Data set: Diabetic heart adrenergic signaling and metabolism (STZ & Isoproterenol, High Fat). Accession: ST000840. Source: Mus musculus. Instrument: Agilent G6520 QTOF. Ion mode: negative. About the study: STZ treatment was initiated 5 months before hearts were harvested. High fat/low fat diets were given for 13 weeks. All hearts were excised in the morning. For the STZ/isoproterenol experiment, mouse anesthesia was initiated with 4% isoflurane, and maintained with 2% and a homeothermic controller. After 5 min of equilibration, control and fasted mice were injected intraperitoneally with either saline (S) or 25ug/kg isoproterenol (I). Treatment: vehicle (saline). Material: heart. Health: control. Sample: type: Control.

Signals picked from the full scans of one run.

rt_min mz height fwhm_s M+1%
3.27 602.284 1.5e3 25 -
3.27 836.512 1.2e3 47 -
3.27 233.065 9.6e2 37 -
3.29 303.190 2.3e3 9 19
3.29 492.325 1.8e3 32 -
3.29 530.283 1.1e3 27 -
3.29 116.964 9.5e2 16 -
3.29 822.545 8.2e2 9 -
3.29 604.286 8.1e2 26 -
3.31 143.036 1.4e3 41 -
3.31 869.492 1.3e3 13 -
3.31 247.032 8.9e2 20 -
3.31 157.114 8.8e2 68 -
3.32 309.134 3.4e3 9 -
3.32 303.194 1.8e3 11 23
3.32 812.486 1.6e3 34 53
3.32 446.318 1.5e3 9 -
3.32 556.284 1.0e3 6 -
3.32 392.258 1.0e3 6 -
3.32 418.281 9.9e2 13 -
3.32 915.519 8.0e2 24 41
3.34 369.109 2.5e3 10 21
3.34 768.489 9.3e2 9 -
3.34 495.312 8.5e2 6 -
3.34 256.048 8.1e2 18 -
3.35 434.219 2.9e3 12 38
3.35 110.029 1.2e3 36 -
3.35 208.061 8.9e2 32 -
3.37 838.500 3.7e3 49 -
3.37 590.423 3.3e3 14 38
3.37 307.146 1.4e3 12 -
3.37 337.081 8.6e2 30 -
3.39 165.067 2.6e3 68 -
3.39 843.489 2.3e3 21 65
3.39 410.222 9.3e2 10 -
3.40 869.506 1.6e3 26 58
3.40 813.493 8.1e2 21 -
3.42 523.263 2.6e3 14 -
3.42 560.413 2.0e3 15 50
3.42 912.529 1.9e3 18 57
3.42 399.238 1.7e3 12 31
3.42 282.237 1.4e3 6 -
3.42 323.155 1.3e3 14 -
3.44 283.018 1.2e3 23 -
3.44 233.064 8.2e2 8 -
3.45 794.493 2.5e3 11 -
3.45 839.503 2.2e3 41 -
3.45 258.062 1.3e3 48 -
3.45 500.260 1.2e3 14 -
3.45 620.575 1.1e3 57 -
3.45 642.529 1.0e3 28 -
3.45 443.254 9.3e2 8 -
3.47 223.086 1.4e3 13 -
3.47 762.490 1.3e3 26 49
3.47 445.350 1.2e3 32 -
3.47 474.342 9.9e2 15 -
3.47 449.324 8.9e2 9 -
3.47 227.188 8.5e2 10 -
3.49 258.060 1.3e3 18 -
3.50 862.526 3.2e3 35 56
3.50 465.132 9.6e2 9 -
3.50 776.487 8.8e2 8 -
3.52 242.067 3.7e3 40 -
3.52 222.087 1.8e3 52 -
3.52 271.095 1.3e3 27 -
3.52 283.128 1.2e3 11 -
3.52 309.143 1.2e3 11 -
3.52 315.124 1.0e3 13 -
3.54 795.512 9.1e2 8 -
3.54 991.920 8.6e2 38 -
3.55 151.053 2.8e3 60 -
3.55 215.152 8.6e2 18 -
3.55 476.265 8.5e2 18 -
3.57 383.280 4.0e3 11 30
3.57 744.448 1.2e3 20 -
3.57 92.922 1.1e3 45 -
3.59 114.024 3.1e3 32 -
3.59 616.441 1.8e3 30 47
3.59 818.496 9.5e2 4 -
3.59 556.300 8.0e2 14 -
3.60 209.074 4.4e3 14 19
3.60 85.024 2.3e3 64 -
3.62 860.514 3.6e3 39 -
3.62 341.149 1.9e3 11 -
3.62 743.443 1.9e3 28 -
3.62 901.548 1.6e3 37 -
3.62 385.294 1.6e3 7 -
3.65 343.247 4.0e3 18 -
3.65 733.370 2.0e3 18 60
3.65 829.520 1.3e3 30 38
3.65 212.078 1.1e3 30 -
3.65 735.386 9.5e2 16 -
3.67 345.260 1.1e3 10 -
3.69 861.519 1.9e3 50 -
3.69 959.613 1.4e3 33 -
3.69 230.187 9.2e2 14 -
3.70 415.214 8.7e2 10 -
3.70 170.070 8.2e2 31 -
3.72 900.544 2.2e3 54 -
3.72 360.282 2.2e3 15 -
